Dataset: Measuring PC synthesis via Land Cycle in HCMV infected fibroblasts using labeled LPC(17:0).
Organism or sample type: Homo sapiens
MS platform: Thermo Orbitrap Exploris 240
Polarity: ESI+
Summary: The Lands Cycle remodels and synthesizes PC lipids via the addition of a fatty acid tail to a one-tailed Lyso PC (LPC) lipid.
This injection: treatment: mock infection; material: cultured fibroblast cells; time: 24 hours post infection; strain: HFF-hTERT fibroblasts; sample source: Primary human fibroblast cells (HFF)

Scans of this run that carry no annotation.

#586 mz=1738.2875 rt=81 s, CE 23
strong (>30%): 169.1082 170.2976 202.5653 213.2451 221.4339 221.5059 283.0284 283.6543 684.2002 1010.7983 1438.3549

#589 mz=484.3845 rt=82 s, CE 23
strong (>30%): 69.8998 142.9407 200.2580 228.9641 352.2456

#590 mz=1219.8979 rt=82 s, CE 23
strong (>30%): 228.9612
medium (5-30%): 146.8151 180.1906 315.1501 683.1587

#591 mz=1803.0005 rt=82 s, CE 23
strong (>30%): 202.0895 228.9708
medium (5-30%): 171.3395 195.1230 327.9311 360.2980 361.1267 572.5476 627.5152 980.0338 1012.6496 1157.5244 1683.5731

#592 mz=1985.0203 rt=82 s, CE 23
strong (>30%): 217.0715 228.9705 306.2583 344.9053 1446.9316 1745.2294

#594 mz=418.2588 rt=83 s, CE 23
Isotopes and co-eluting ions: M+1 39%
strong (>30%): 77.0638 102.8965 119.8849 156.0290 202.0894 390.1218

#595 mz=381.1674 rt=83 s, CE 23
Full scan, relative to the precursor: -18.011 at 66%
strong (>30%): 381.1670
medium (5-30%): 56.9359 116.0777 202.0894 343.7006

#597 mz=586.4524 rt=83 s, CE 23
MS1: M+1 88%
strong (>30%): 67.9229 155.8857 180.9192 228.9618 303.8815 405.2130

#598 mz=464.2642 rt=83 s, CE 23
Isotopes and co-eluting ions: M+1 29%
strong (>30%): 71.9304 79.0012 80.9688 309.3711

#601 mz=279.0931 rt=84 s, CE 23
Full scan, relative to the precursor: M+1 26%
strong (>30%): 279.0932
medium (5-30%): 80.9479 117.1498
weak (<5%): 52.0559 253.9937

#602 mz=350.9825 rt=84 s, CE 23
strong (>30%): 54.5580 67.4465 69.2737 69.5692 71.6166 79.2904 81.2560 140.4768 142.6528 143.5955 146.3652 155.0884 167.8560 176.0549 191.5574 307.6140 327.6317

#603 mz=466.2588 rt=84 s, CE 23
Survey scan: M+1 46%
strong (>30%): 202.0895 232.1738 261.8706 301.0454 335.2608 345.2180

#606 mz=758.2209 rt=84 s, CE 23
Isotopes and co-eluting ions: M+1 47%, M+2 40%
strong (>30%): 281.0510 299.0615 355.0702 359.0287 415.0368 429.0891 503.1071
medium (5-30%): 80.9481 149.0451 167.0558 221.0850 225.0437 239.0949 295.1035 299.0817 341.0186 369.1249
weak (<5%): 568.9523

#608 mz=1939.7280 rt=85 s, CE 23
strong (>30%): 157.7014 165.5518 183.8600 195.6261 202.0895 228.9628 228.9746 332.4757 372.8651 374.0931 661.4998 691.1561 811.4308 866.0986 913.4318 1056.3884 1795.4417 1866.9137

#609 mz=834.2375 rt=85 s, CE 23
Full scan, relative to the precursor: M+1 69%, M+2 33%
strong (>30%): 114.9014 202.0894 259.0647 272.1227 356.0724 380.8706 391.0008 529.6891

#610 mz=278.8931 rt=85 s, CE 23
strong (>30%): 51.5758 68.2761 68.6199 115.3525 253.1452

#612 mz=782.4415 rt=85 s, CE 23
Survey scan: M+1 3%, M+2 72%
strong (>30%): 372.7384 430.6966 432.6935 434.6906 488.6552 490.6519 548.6107 550.6080 606.5692
medium (5-30%): 254.8241 256.8204 258.8174 314.7792 374.7353 428.6993 546.6140 608.5656 666.5239

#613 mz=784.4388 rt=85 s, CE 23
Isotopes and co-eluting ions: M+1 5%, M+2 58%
strong (>30%): 374.7348 430.6964 432.6936 434.6902 490.6514 548.6107 550.6077
medium (5-30%): 256.8206 258.8177 314.7795 316.7759 372.7373 436.6884 488.6555 552.6041 606.5696 608.5662 610.5637

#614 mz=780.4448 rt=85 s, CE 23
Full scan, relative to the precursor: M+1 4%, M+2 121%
strong (>30%): 372.7380 428.7001 430.6964 432.6933 488.6554 490.6520 546.6136 548.6108
medium (5-30%): 254.8238 256.8206 312.7823 314.7795 370.7406 374.7354 486.6589 604.5712 606.5690 664.5270

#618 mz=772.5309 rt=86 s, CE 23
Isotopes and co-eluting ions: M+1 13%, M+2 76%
strong (>30%): 94.0019 228.9672 424.6785 479.1023 669.6469 712.3355

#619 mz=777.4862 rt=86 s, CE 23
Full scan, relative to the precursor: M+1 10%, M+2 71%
strong (>30%): 202.0894 428.6993 430.6960 486.6576 488.6555 546.6142 604.5732
medium (5-30%): 140.8823 173.0561 228.9682 254.8246 312.7831 370.7414 372.7366 420.8567 544.6196

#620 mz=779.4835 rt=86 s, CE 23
strong (>30%): 372.7379 430.6970 432.6946 488.6544 490.6521 546.6130 548.6102 606.5694
medium (5-30%): 196.8656 202.0893 228.9650 254.8244 256.8216 314.7796 370.7425 428.6999 486.6598 604.5684

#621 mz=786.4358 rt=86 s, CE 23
strong (>30%): 374.7351 432.6935 434.6906 436.6877 490.6519 550.6077 552.6043 610.5632
medium (5-30%): 256.8204 258.8174 316.7755 376.7321 430.6961 548.6111 554.6025 608.5662 612.5601 668.5220

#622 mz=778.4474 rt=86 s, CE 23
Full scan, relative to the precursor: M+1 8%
strong (>30%): 254.8236 370.7412 372.7378 428.7000 430.6968 486.6590 488.6548 544.6187 546.6140 604.5720
medium (5-30%): 196.8656 202.0894 256.8213 312.7818 314.7802 426.6750 602.5759 662.5303

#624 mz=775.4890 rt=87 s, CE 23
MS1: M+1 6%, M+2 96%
strong (>30%): 113.1435 183.9804 228.9638 366.2520 428.7003 486.6567 496.2863 544.6197 602.5734

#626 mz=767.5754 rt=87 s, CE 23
strong (>30%): 143.9984 160.1436 228.9693 338.2206 354.6793 590.6159 675.1252 728.4149

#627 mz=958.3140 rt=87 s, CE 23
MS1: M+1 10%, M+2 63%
strong (>30%): 432.6942 490.6525 546.6148 548.6103 550.6084 606.5688 608.5656 664.5270 666.5245 668.5207 782.4412 784.4385
medium (5-30%): 430.6965 434.6911 488.6544 604.5716 662.5310 724.4843

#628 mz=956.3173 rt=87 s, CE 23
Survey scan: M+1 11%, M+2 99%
strong (>30%): 430.6970 490.6530 546.6146 548.6103 550.6082 606.5704 662.5312 664.5266 666.5242 780.4430 782.4421
medium (5-30%): 256.8209 432.6930 488.6557 604.5725 608.5674 722.4865 724.4822

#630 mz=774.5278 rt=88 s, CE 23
strong (>30%): 84.8853 187.0361 202.0894 207.8462 228.9679 323.6902 368.7198 392.7073 426.6767 435.2357 540.5980 636.7764

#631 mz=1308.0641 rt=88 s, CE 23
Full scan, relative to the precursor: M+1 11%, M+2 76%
strong (>30%): 780.4436 782.4404 784.4374
medium (5-30%): 778.4468 786.4347 956.3170 958.3123 960.3082
weak (<5%): 228.9666 662.5314 664.5271 666.5255 954.3200 1014.2760 1016.2723

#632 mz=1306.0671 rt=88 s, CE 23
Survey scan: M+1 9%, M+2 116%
strong (>30%): 778.4470 780.4439 782.4409
medium (5-30%): 664.5273 784.4371 954.3223 956.3160 958.3154
weak (<5%): 662.5308 666.5232 722.4836 724.4824 776.4499 786.4394 788.4344 1014.2767 1016.2708

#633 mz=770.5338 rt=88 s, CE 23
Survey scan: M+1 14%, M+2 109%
strong (>30%): 209.8956 239.7936 257.9188 335.2856

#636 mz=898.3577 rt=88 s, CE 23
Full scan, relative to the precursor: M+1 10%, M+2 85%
strong (>30%): 228.9617 428.7007 430.6977 432.6938 490.6526 546.6144 548.6125 550.6063 604.5723 606.5697 608.5669 664.5278 666.5261 778.4500 780.4479 782.4405 784.4395
medium (5-30%): 372.7384

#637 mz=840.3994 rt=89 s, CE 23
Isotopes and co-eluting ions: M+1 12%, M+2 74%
strong (>30%): 254.8243 256.8219 430.6974 432.6944 488.6574 490.6518 548.6117 608.5647 778.4413 780.4419 782.4397 784.4401
medium (5-30%): 140.9048 196.8657 374.7344 546.6099 550.6083 664.5255

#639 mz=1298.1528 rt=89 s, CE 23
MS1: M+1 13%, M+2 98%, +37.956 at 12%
strong (>30%): 780.4435 782.4398 784.4391
medium (5-30%): 138.9068 202.0894 228.9715 428.8359 655.0682 776.4485 778.4495 786.4322 788.4285 804.7169 954.3163 956.3187 958.3146 960.3117 1016.2669

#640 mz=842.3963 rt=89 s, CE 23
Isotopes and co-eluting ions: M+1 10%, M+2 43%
strong (>30%): 258.8181 490.6527 492.6504 548.6113 550.6091 608.5656 782.4429 784.4380 786.4377
medium (5-30%): 125.9056 138.9067 256.8217 432.6930 434.6904 454.7523 780.4437 823.9168 826.8362

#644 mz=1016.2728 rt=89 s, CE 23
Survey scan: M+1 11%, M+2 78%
strong (>30%): 432.6947 546.6152 548.6110 550.6078 606.5695 608.5656 664.5262 666.5238 668.5206 782.4402 784.4369
medium (5-30%): 228.9602 430.6971 488.6565 490.6526 662.5329 724.4781 780.4413

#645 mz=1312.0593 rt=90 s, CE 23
strong (>30%): 782.4407 784.4376 786.4349
medium (5-30%): 780.4434 788.4315 958.3096 960.3096 962.3103
weak (<5%): 664.5270 666.5250 668.5217 778.4437 782.5316 790.4322 956.3162 964.3064 1018.2692 1020.2580

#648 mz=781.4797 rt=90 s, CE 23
strong (>30%): 256.8216 372.7390 374.7345 430.6963 432.6935 488.6529 490.6511 546.6143 548.6122 550.6075 606.5698
medium (5-30%): 82.9451 198.8624 228.9637 314.7787 428.6985 434.6923 608.5692

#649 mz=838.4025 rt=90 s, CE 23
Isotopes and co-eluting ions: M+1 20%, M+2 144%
strong (>30%): 93.0991 202.0894 228.9602 228.9726 256.8214 430.6965 488.6552 490.6530 546.6143 548.6107 604.5709 664.5241 778.4464 780.4480 782.4383
medium (5-30%): 389.9059 479.4621 606.5719

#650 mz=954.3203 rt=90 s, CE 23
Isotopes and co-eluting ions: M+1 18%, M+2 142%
strong (>30%): 430.6973 488.6554 546.6149 548.6105 604.5723 606.5692 662.5295 664.5279 722.4883 780.4427
medium (5-30%): 256.8208 372.7377 428.7006 490.6524 544.6163 660.5332 720.4895 778.4473

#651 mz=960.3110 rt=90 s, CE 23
strong (>30%): 430.6965 432.6952 490.6515 548.6097 550.6079 552.6043 606.5703 608.5659 610.5622 666.5242 668.5209 784.4380
medium (5-30%): 256.8217 434.6913 664.5303 670.5181 724.4852 726.4821

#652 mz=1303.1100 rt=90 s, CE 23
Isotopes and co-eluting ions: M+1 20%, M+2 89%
strong (>30%): 778.4459 780.4438 782.4408 784.4371
medium (5-30%): 664.5301 776.4520 786.4355 788.4335 954.3192 956.3150 958.3152 960.3160
weak (<5%): 138.9066 198.8624 256.8225 1014.2728 1016.2727 1018.2758

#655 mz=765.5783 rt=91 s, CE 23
strong (>30%): 228.9592 228.9731 245.2472 289.2313 384.9979 632.7166

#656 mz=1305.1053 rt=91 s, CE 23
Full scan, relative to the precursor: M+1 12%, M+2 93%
strong (>30%): 778.4464 780.4437 782.4410 784.4376
medium (5-30%): 202.0894 228.9574 228.9721 666.5229 724.4789 786.4349 788.4288 954.3156 956.3074 958.3145 960.3097 1016.2733
weak (<5%): 296.9368 1014.2745

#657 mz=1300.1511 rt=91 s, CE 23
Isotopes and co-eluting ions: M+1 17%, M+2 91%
strong (>30%): 776.4519 778.4477 780.4449 782.4411 784.4377 786.4359
medium (5-30%): 292.8605 605.4451 950.3180 952.3182 956.3157 958.3064 960.3121 962.3097 1010.2756 1014.2839 1016.2654 1018.2645

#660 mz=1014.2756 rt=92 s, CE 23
strong (>30%): 546.6133 548.6107 604.5717 606.5699 662.5300 664.5269 666.5237 722.4853 780.4450 782.4405
medium (5-30%): 202.0894 430.6953 432.6939 488.6548 490.6524 550.6084 660.5368 724.4805

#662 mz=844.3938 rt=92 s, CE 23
strong (>30%): 202.0893 221.8981 228.9582 228.9708 259.9983 282.1020 284.9740 321.8808 432.6935 436.6891 444.6939 468.0772 492.6505 550.6091 552.6060 563.5984 784.4401 786.4354

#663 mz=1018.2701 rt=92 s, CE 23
strong (>30%): 228.9645 548.6102 550.6069 606.5710 608.5676 610.5642 664.5280 666.5234 668.5201 782.4401 784.4366
medium (5-30%): 430.6973 432.6941 434.6913 552.6042 724.4843 726.4775 786.4358

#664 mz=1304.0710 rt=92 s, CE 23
strong (>30%): 778.4465 780.4437 782.4410
medium (5-30%): 664.5283 776.4496 784.4359 786.4360 788.4330 954.3195 956.3148
weak (<5%): 548.6102 662.5320 782.5324 952.3207 958.3172 960.3172 1012.2776 1014.2748

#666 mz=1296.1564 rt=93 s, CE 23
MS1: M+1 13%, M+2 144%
strong (>30%): 778.4459 780.4440 782.4419 784.4397 956.3217
medium (5-30%): 138.9070 228.9605 228.9725 300.7533 482.8718 786.4329 788.4329 954.3256 958.3174 962.3054 1003.9646 1014.2819 1055.8098

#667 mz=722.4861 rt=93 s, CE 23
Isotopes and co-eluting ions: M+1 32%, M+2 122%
strong (>30%): 254.8238 256.8206 370.7411 372.7373 430.6954 432.6935 488.6545
medium (5-30%): 80.9480 196.8657 202.0881 228.9632 258.8184 312.7821 314.7794 374.7354 428.7010 490.6529 548.6109

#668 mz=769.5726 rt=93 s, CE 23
strong (>30%): 183.0009 228.9724 250.9149 312.2119 469.9345

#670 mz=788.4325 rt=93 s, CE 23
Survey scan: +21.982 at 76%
strong (>30%): 432.6938 434.6912 436.6873 552.6053 554.6021
medium (5-30%): 256.8226 258.8186 260.8157 316.7766 372.7387 374.7354 376.7325 438.6866 486.6571 488.6555 550.6079 610.5657 612.5605

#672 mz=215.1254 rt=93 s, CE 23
strong (>30%): 215.1251
weak (<5%): 215.0701 215.0903

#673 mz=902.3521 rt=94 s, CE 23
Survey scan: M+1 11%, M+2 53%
strong (>30%): 228.9640 432.6911 434.6906 490.6530 492.6513 548.6109 550.6089 552.6058 666.5209 668.5222 784.4385
medium (5-30%): 148.9489 247.3076 363.2946 375.2558 430.6982 444.1286 541.4167

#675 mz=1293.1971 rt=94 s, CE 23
strong (>30%): 780.4436 782.4409 784.4385
medium (5-30%): 164.8774 228.9728 292.2941 320.0363 573.5407 680.9009 746.7230 778.4476 786.4360 956.3186 958.3173 960.3088 1016.2685 1027.5764 1244.2236

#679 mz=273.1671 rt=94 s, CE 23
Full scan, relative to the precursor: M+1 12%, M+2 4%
strong (>30%): 273.1671
weak (<5%): 273.1294

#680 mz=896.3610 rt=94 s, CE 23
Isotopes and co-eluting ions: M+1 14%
strong (>30%): 137.9899 180.8715 228.9606 228.9748 317.0003 366.2417 370.7436 428.7018 430.6997 488.6582 544.6221 546.6129 548.6111 606.5708 662.5349 664.5283 778.4468 780.4503

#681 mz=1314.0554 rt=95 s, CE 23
strong (>30%): 782.4417 784.4389 786.4357 788.4323
medium (5-30%): 228.9641 668.5223 778.4489 780.4459 790.4315 960.3085 962.3115 964.3010
weak (<5%): 389.4462 776.4511 800.4048 954.3256 958.3205 1022.2651

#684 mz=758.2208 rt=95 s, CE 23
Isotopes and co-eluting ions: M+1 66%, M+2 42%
strong (>30%): 281.0507 299.0619 355.0699 359.0286 415.0364 429.0887 503.1077
medium (5-30%): 149.0444 167.0555 202.0895 221.0847 225.0432 239.0956 295.1032 341.0186 552.6051 610.4567 758.2189

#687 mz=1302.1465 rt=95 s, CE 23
strong (>30%): 776.4512 778.4465 780.4424
medium (5-30%): 228.9645 662.5310 780.5256 782.4420 784.4370 786.4336 788.4329 952.3216 954.3224 958.3182 960.3099
weak (<5%): 199.9891 202.0894 239.8755 985.2914

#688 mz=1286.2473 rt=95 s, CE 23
strong (>30%): 778.4490 780.4431 782.4390 784.4385 954.3171 956.3151 958.3140
medium (5-30%): 202.0893 204.8797 306.8545 479.4868 530.1773 786.4403 865.8532 962.3080 964.3040 1012.2805

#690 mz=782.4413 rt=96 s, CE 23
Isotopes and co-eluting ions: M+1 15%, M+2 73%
strong (>30%): 430.6966 432.6935 488.6548 490.6522 548.6104 550.6075 606.5688
medium (5-30%): 198.8619 254.8235 256.8208 314.7793 372.7379 374.7354 428.6988 434.6903 546.6135 608.5658 666.5245

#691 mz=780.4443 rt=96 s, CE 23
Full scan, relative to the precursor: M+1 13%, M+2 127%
strong (>30%): 428.6993 430.6965 432.6935 488.6550 490.6521 546.6137 548.6102 606.5687
medium (5-30%): 254.8237 256.8205 312.7819 314.7793 370.7414 372.7376 374.7350 486.6587 544.6160 604.5727

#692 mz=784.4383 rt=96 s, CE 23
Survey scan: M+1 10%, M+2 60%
strong (>30%): 374.7347 430.6963 432.6935 434.6905 490.6517 548.6099 550.6076 552.6041 608.5659
medium (5-30%): 256.8206 258.8179 314.7796 316.7768 372.7374 376.7318 488.6552 606.5689 610.5621

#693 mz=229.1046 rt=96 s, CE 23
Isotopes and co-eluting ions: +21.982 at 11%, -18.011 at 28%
strong (>30%): 229.1046
weak (<5%): 117.8937 125.1512 203.8528

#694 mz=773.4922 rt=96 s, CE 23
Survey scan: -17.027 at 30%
strong (>30%): 135.1201 157.8755 202.0894 250.7944 258.1662 306.1452 339.9484

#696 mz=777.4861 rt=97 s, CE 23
strong (>30%): 228.9668 372.7385 401.9373 428.7002 430.6973 486.6588 488.6575 544.6213 546.6138 758.3022
medium (5-30%): 90.9775 276.2578 309.1789 340.6613 360.1973 370.7398 372.0564 400.3908

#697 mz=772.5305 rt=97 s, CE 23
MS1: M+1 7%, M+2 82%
strong (>30%): 105.0029 202.0894 228.9664 241.9864 434.2054 457.3254 463.5467

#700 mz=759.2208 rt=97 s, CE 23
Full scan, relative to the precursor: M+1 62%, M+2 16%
strong (>30%): 281.0517 299.0616 300.0632 356.0714 415.0377 430.0907 504.1079
medium (5-30%): 149.0450 221.0849 239.0954 282.0519 341.0197 355.0708 359.0287 360.0301 416.0374 429.0895 503.1082

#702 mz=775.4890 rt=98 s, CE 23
strong (>30%): 103.0143 202.0894 207.1343 228.9612 228.9729 365.3707 428.7011 486.6619 545.8839 584.1899

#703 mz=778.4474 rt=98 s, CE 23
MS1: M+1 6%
strong (>30%): 254.8236 428.6994 430.6964 486.6578 488.6551 544.6183 546.6134 604.5708
medium (5-30%): 196.8657 202.0893 256.8221 312.7821 314.7796 370.7403 372.7379 546.6633 602.5743 662.5303

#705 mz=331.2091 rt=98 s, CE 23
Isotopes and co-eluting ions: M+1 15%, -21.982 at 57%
strong (>30%): 331.2092
weak (<5%): 53.9782 129.9169 189.1161
